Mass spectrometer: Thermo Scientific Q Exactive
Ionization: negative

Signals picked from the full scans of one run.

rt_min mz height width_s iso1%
17.56 833.485 4.7e5 4 -
17.56 911.494 3.2e5 2 -
17.56 139.729 2.8e5 3 -
17.56 263.149 2.6e5 8 -
17.56 176.984 2.5e5 2 -
17.57 934.952 4.9e5 5 -
17.57 659.002 4.5e5 5 -
17.57 551.443 3.3e5 4 -
17.57 587.476 3.0e5 2 -
17.57 157.054 2.8e5 5 -
17.57 305.228 9.3e5 6 -
17.57 747.488 7.0e5 3 -
17.57 196.984 6.1e5 3 -
17.57 646.019 4.4e5 6 -
17.57 726.981 4.2e5 3 -
17.57 882.475 3.5e5 2 -
17.57 511.027 3.1e5 3 -
17.57 865.998 3.1e5 2 -
17.57 808.984 2.5e5 1 -
17.58 728.022 5.7e5 5 -
17.58 712.964 3.6e5 6 -
17.58 626.945 3.3e5 9 -
17.58 141.074 5.8e5 4 -
17.58 554.015 5.1e5 6 -
17.58 674.539 4.9e5 1 -
17.58 513.489 3.4e5 2 -
17.58 120.035 3.2e5 2 -
17.58 906.999 3.2e5 2 -
17.58 652.962 3.0e5 5 -
17.58 677.466 2.8e5 6 -
17.58 521.970 2.6e5 12 -
17.59 209.004 8.0e5 48 -
17.59 120.038 5.0e5 7 -
17.59 576.974 4.0e5 4 -
17.59 605.017 3.7e5 2 -
17.59 612.503 3.4e5 5 -
17.59 673.998 2.9e5 3 -
17.59 735.007 1.5e6 19 -
17.59 862.004 1.1e6 22 -
17.59 791.983 1.1e6 15 -
17.59 869.991 8.2e5 15 -
17.59 733.014 6.4e5 18 -
17.59 903.507 5.7e5 12 -
17.59 944.508 4.6e5 4 -
17.59 803.964 3.5e5 2 -
17.60 687.021 5.3e5 2 -
17.60 797.542 5.3e5 3 -
17.60 554.040 3.6e5 8 -
17.60 488.984 3.0e5 2 -
17.60 386.784 1.5e6 6 -
17.60 787.989 1.1e6 24 47
17.60 829.491 5.3e5 6 -
17.60 387.318 5.1e5 7 -
17.60 881.972 5.1e5 9 -
17.60 887.031 4.7e5 4 -
17.60 860.996 4.5e5 3 -
17.60 703.013 3.1e5 3 -
17.60 860.938 2.8e5 5 -
17.60 606.941 2.8e5 4 -
17.60 900.016 2.4e5 1 -
17.60 469.420 2.4e5 6 -
17.61 862.507 7.2e5 3 -
17.61 468.707 6.8e5 4 -
17.61 874.485 5.7e5 2 -
17.61 390.034 5.4e5 14 -
17.61 766.955 4.0e5 2 -
17.61 534.994 3.5e5 2 -
17.61 920.547 3.1e5 5 -
17.61 424.983 3.1e5 6 -
17.61 307.998 2.8e5 2 -
17.61 693.966 2.8e5 3 -
17.61 826.015 2.8e5 5 -
17.61 580.996 2.7e5 2 -
17.61 240.998 2.2e5 2 -
17.61 493.492 3.5e5 3 -
17.61 973.529 3.5e5 3 -
17.61 633.538 3.0e5 4 -
17.61 598.955 3.0e5 8 -
17.62 545.973 6.0e5 2 -
17.62 550.620 4.0e5 5 -
17.62 920.045 5.3e5 3 -
17.62 591.993 3.5e5 4 -
17.62 807.956 3.1e5 4 -
17.62 693.976 2.0e5 9 -
17.63 141.966 6.8e5 5 -
17.63 676.993 3.6e5 3 -
17.63 141.955 3.0e5 5 -
17.63 183.014 2.6e5 2 -
17.63 698.500 1.5e6 14 44
17.63 832.984 1.0e6 11 -
17.63 222.893 9.7e5 9 -
17.63 604.516 9.7e5 12 37
17.63 735.507 8.4e5 8 -
17.63 899.013 6.8e5 5 -
17.63 799.047 6.7e5 6 -
17.63 82.003 6.3e5 5 -
17.63 962.048 6.2e5 3 -
17.63 386.735 5.7e5 8 -
17.63 695.006 5.2e5 5 -
17.63 833.484 4.7e5 2 -
17.63 472.037 4.4e5 3 -
17.63 992.995 4.3e5 6 -
17.63 643.979 4.0e5 5 -
17.63 522.012 3.6e5 3 -
17.63 662.011 3.5e5 8 -
17.63 788.991 3.3e5 1 -
17.63 877.977 3.3e5 5 -
17.63 542.480 2.9e5 4 -
17.64 575.495 1.3e6 37 -
17.64 106.041 4.6e5 1 -
17.64 744.014 4.5e5 3 -
17.64 770.948 4.5e5 3 -
17.64 922.973 4.4e5 2 -
17.64 837.981 4.1e5 6 -
17.64 859.011 3.5e5 2 -
17.64 468.641 2.8e5 8 -
17.64 291.008 1.0e6 50 -
17.64 940.013 5.2e5 2 75
17.64 616.997 4.4e5 2 -
17.64 911.495 4.0e5 2 -
17.64 570.986 2.8e5 7 -
17.65 657.498 1.2e6 39 -
17.65 891.025 1.0e6 18 -
17.65 304.820 9.2e5 9 -
17.65 951.995 4.2e5 3 -
17.65 710.482 4.2e5 2 -
17.65 265.075 2.6e5 2 -
17.65 804.464 2.6e5 4 -
17.66 674.038 8.4e5 8 -
17.66 821.504 7.8e5 10 -
17.66 469.357 6.7e5 3 -
17.66 928.033 4.8e5 2 -
17.66 563.515 4.8e5 4 -
17.66 981.016 3.8e5 14 -
17.66 764.528 3.7e5 8 -
17.66 645.476 2.8e5 3 -
17.67 387.266 1.4e6 3 -
17.67 551.446 3.9e5 3 -
17.67 144.025 3.6e5 2 -
17.67 757.043 3.5e5 5 -
17.67 870.993 3.3e5 3 -
17.67 878.962 3.1e5 4 -
17.67 157.054 2.8e5 2 -
17.67 850.525 9.7e5 12 -
17.67 932.026 7.4e5 13 -
17.67 101.024 4.1e5 1 -
17.68 140.798 6.3e5 2 -
17.68 144.024 4.5e5 13 -
17.68 927.969 2.9e5 2 -
17.68 715.540 6.6e5 4 -
17.68 633.537 4.3e5 3 -
17.68 97.026 3.4e5 3 -
17.68 140.009 1.9e5 3 -
17.69 914.986 5.7e5 8 102
17.69 973.028 5.2e5 8 -
17.69 829.491 4.9e5 5 100
17.69 815.017 3.7e5 6 -
17.69 444.986 3.0e5 4 -
17.69 904.008 1.2e6 32 -
17.69 838.043 1.0e6 10 15
17.69 512.986 5.9e5 2 -
17.69 653.505 4.8e5 9 -
17.69 576.999 4.4e5 3 -
17.69 265.017 4.3e5 5 -
17.69 892.027 4.2e5 3 -
17.69 662.011 3.6e5 2 -
17.69 845.465 3.1e5 4 -
17.69 210.000 3.1e5 3 -
17.69 673.997 2.3e5 3 -
17.70 788.490 4.8e5 2 -
17.70 308.031 4.8e5 17 -
17.70 896.021 4.0e5 5 -
17.70 534.995 3.7e5 3 -
17.70 911.995 3.0e5 2 -
17.70 469.419 2.9e5 3 -
17.70 563.013 1.5e6 3 -
17.70 961.048 1.5e6 17 -
17.70 756.040 1.1e6 9 66
17.70 739.501 9.8e5 22 -
17.70 468.707 7.6e5 4 -
17.70 792.483 6.6e5 2 49
17.70 817.511 5.7e5 5 -
17.70 940.013 5.7e5 2 -
17.70 846.031 4.9e5 4 73
17.70 803.962 4.5e5 2 -
17.70 800.472 3.4e5 2 -
17.70 723.528 3.3e5 2 -
17.70 956.489 3.1e5 6 -
17.70 142.324 2.5e5 3 -
17.71 386.785 1.5e6 4 9
17.71 817.009 1.4e6 6 -
17.71 850.024 1.3e6 8 -
17.71 686.519 1.3e6 19 -
17.71 305.228 8.7e5 4 -
17.71 805.029 7.8e5 7 -
17.71 624.484 7.6e5 11 -
17.71 764.028 7.5e5 4 -
17.71 799.970 7.2e5 2 -
17.71 674.539 6.7e5 2 -
17.71 838.544 6.0e5 3 -
17.71 932.528 5.4e5 5 63
17.71 829.991 5.3e5 4 -
17.71 673.029 4.4e5 3 -
17.71 654.004 4.3e5 3 -
17.71 545.973 4.1e5 1 -
17.71 550.621 4.1e5 4 -
17.71 863.006 3.7e5 2 -
17.71 612.503 3.5e5 3 -
17.71 920.547 3.5e5 2 -
17.71 587.475 3.4e5 3 -
17.71 767.983 3.0e5 5 -
17.71 906.998 2.9e5 7 -
17.71 632.528 1.9e5 3 -
17.71 610.970 1.2e6 48 -
17.71 223.148 9.8e5 7 -
17.71 809.524 9.5e5 11 -
17.71 986.011 7.3e5 13 -
17.71 665.485 7.3e5 2 68
17.71 706.488 6.7e5 7 68
17.71 840.971 5.9e5 2 -
17.71 387.319 5.2e5 4 -
17.71 710.481 4.9e5 2 -
17.71 669.479 4.8e5 2 -
17.71 455.014 4.8e5 2 -
17.71 603.973 4.4e5 4 -
17.71 635.992 4.3e5 3 -
17.71 741.005 3.7e5 1 -
17.71 952.495 3.4e5 5 -
17.71 537.017 3.2e5 1 -
17.72 694.005 1.4e6 23 -
17.72 776.008 1.3e6 9 69
17.72 977.021 6.4e5 4 -
17.72 774.977 4.6e5 6 -
17.72 687.021 4.8e5 2 -
17.72 736.008 4.1e5 2 -
17.73 955.987 4.5e5 2 -
17.73 142.085 2.9e5 7 -
17.73 652.963 2.6e5 5 -
17.73 963.976 2.5e5 2 -
17.73 412.993 2.5e5 7 -
17.73 551.451 1.9e5 5 -
17.73 685.976 4.2e5 2 -
17.73 881.049 3.7e5 4 -
17.73 83.025 3.4e5 3 -
17.73 155.033 3.1e5 2 -
17.73 451.989 2.9e5 3 -
17.74 922.973 4.9e5 3 -
17.74 900.015 2.7e5 2 -
17.74 387.272 1.3e6 5 9
17.74 828.990 1.2e6 14 -
17.74 910.992 9.0e5 7 -
17.74 858.011 8.2e5 18 61
17.74 758.968 7.3e5 17 74
17.74 723.026 6.5e5 5 47
17.74 942.941 6.3e5 4 -
17.74 602.977 5.6e5 4 -
17.74 583.482 4.8e5 6 -
17.74 714.956 4.7e5 2 -
17.74 788.990 4.3e5 1 -
17.74 594.990 4.3e5 2 -
17.74 693.964 3.4e5 4 -
17.74 756.980 3.2e5 4 -
17.75 895.019 1.3e6 19 -
17.75 222.910 9.6e5 4 -
17.75 222.893 9.0e5 4 -
17.75 304.848 8.5e5 4 -
17.75 304.822 7.6e5 3 -
17.75 612.002 7.3e5 3 -
17.75 347.021 5.0e5 2 -
17.75 386.776 4.9e5 2 -
17.75 911.494 4.9e5 2 -
17.75 889.960 4.6e5 2 -
17.75 386.738 4.3e5 4 -
17.75 721.960 4.2e5 4 -
17.75 643.979 3.9e5 2 -
17.75 755.477 3.7e5 3 -
17.75 841.472 3.7e5 4 -
17.75 865.997 3.3e5 3 -
17.75 743.494 3.1e5 2 -
17.75 714.474 2.9e5 4 -
17.75 783.996 5.7e5 3 74
17.75 676.966 5.6e5 3 -
17.75 824.997 4.6e5 4 82
17.75 930.960 2.9e5 3 -
17.75 897.946 2.4e5 4 -
17.76 717.967 7.0e5 3 -
17.76 795.976 5.9e5 4 -
17.76 660.990 5.5e5 2 -
17.76 807.957 5.0e5 2 -
17.76 561.976 3.5e5 5 -
17.76 323.999 3.1e5 3 -
17.76 576.974 2.4e5 6 -
17.76 525.999 2.9e5 5 -
17.76 718.467 2.9e5 2 -
17.77 569.007 1.2e6 11 24
17.77 680.958 1.1e6 5 31
17.77 541.979 7.7e5 9 -
17.77 631.969 7.4e5 5 62
17.77 742.994 5.5e5 5 -
17.77 684.951 5.3e5 3 -
17.77 549.966 4.8e5 2 -
17.77 673.472 4.5e5 2 -
17.77 856.944 3.4e5 2 -
17.77 488.006 3.3e5 5 -
17.77 876.969 2.7e5 2 -
17.77 796.476 2.5e5 3 -
17.77 78.959 1.0e6 6 -
17.77 713.973 8.6e5 3 -
17.77 544.941 7.8e5 6 -
17.77 361.993 7.5e5 6 -
17.77 635.963 6.6e5 5 -
17.77 502.977 6.0e5 3 -
17.77 701.991 5.9e5 4 -
17.77 639.956 5.3e5 4 -
17.77 747.989 5.2e5 4 -
17.77 893.954 3.8e5 2 -
17.77 763.463 3.2e5 2 -
17.77 139.728 2.9e5 2 -
17.77 692.940 2.9e5 4 -
17.77 240.998 2.8e5 6 -
17.77 651.938 2.7e5 2 -
17.77 142.323 2.2e5 2 -
17.77 651.965 2.2e5 3 -
17.78 770.949 1.4e6 5 22
17.78 568.986 1.4e6 5 -
17.78 852.952 1.2e6 4 24
17.78 650.987 7.5e5 4 -
17.78 934.953 6.8e5 4 40
17.78 606.999 6.4e5 6 -
17.78 279.990 5.8e5 6 -
17.78 626.944 5.6e5 4 -
17.78 766.956 5.4e5 4 55
17.78 860.939 5.2e5 2 -
17.78 584.959 4.7e5 5 -
17.78 553.960 3.5e5 5 -
17.78 848.956 3.5e5 2 -
17.78 958.915 3.2e5 2 -
17.78 427.965 3.1e5 2 -
17.78 666.961 3.1e5 1 -
17.78 159.992 3.1e5 5 -
17.78 708.947 2.9e5 2 -
17.78 403.260 2.8e5 4 -
17.78 811.947 2.7e5 2 -
17.78 636.464 2.5e5 4 -
17.78 726.454 2.3e5 3 131
17.78 688.945 1.4e6 5 21
17.78 141.147 8.8e5 2 -
17.78 140.890 6.5e5 3 -
17.78 868.925 4.9e5 2 -
17.78 704.919 4.1e5 5 -
17.78 774.942 3.8e5 3 -
17.78 647.943 3.1e5 1 -
17.78 677.467 2.8e5 6 -
17.78 569.963 2.7e5 4 -
17.79 606.942 1.4e6 4 18
17.79 462.938 9.9e5 8 -
17.79 598.955 8.1e5 5 -
17.79 786.922 4.4e5 3 -
17.79 729.945 3.1e5 3 -
17.79 520.973 3.0e5 3 -
17.79 642.918 2.8e5 2 -
17.79 624.975 2.8e5 3 -
17.79 901.939 2.7e5 3 -
17.79 592.946 2.4e5 7 -
17.79 263.150 2.2e5 9 -
17.79 420.955 2.1e5 2 -
17.79 239.997 1.4e6 5 -
17.79 240.992 1.2e6 7 -
17.79 254.968 8.9e5 5 -
17.79 222.893 6.4e5 3 -
17.79 540.970 6.0e5 4 -
17.79 548.957 5.1e5 5 -
17.79 594.962 5.1e5 5 -
17.79 502.957 4.8e5 3 -
17.79 778.936 4.4e5 4 -
17.79 674.950 3.6e5 5 -
17.79 666.985 3.4e5 2 -
17.79 509.968 3.3e5 5 -
17.79 950.928 3.1e5 4 -
17.79 794.966 3.0e5 2 -
17.79 602.949 2.6e5 4 -
17.79 838.956 2.6e5 2 -
17.79 554.991 2.6e5 2 -
17.79 139.731 2.3e5 2 -
17.80 458.967 1.4e6 5 -
17.80 516.952 6.6e5 5 -
17.80 712.964 5.3e5 4 -
17.80 725.953 5.1e5 4 -
17.80 696.933 5.0e5 4 -
17.80 223.146 4.6e5 2 -
17.80 643.950 4.3e5 3 -
17.80 307.998 2.5e5 3 -
17.80 181.088 2.4e5 10 -
17.80 392.938 2.3e5 6 -
17.80 600.934 2.3e5 2 -
17.80 474.941 2.2e5 5 -
17.80 280.985 5.3e5 5 -
17.80 728.938 2.8e5 4 -
17.80 569.988 2.7e5 5 -
17.80 510.963 2.5e5 6 -
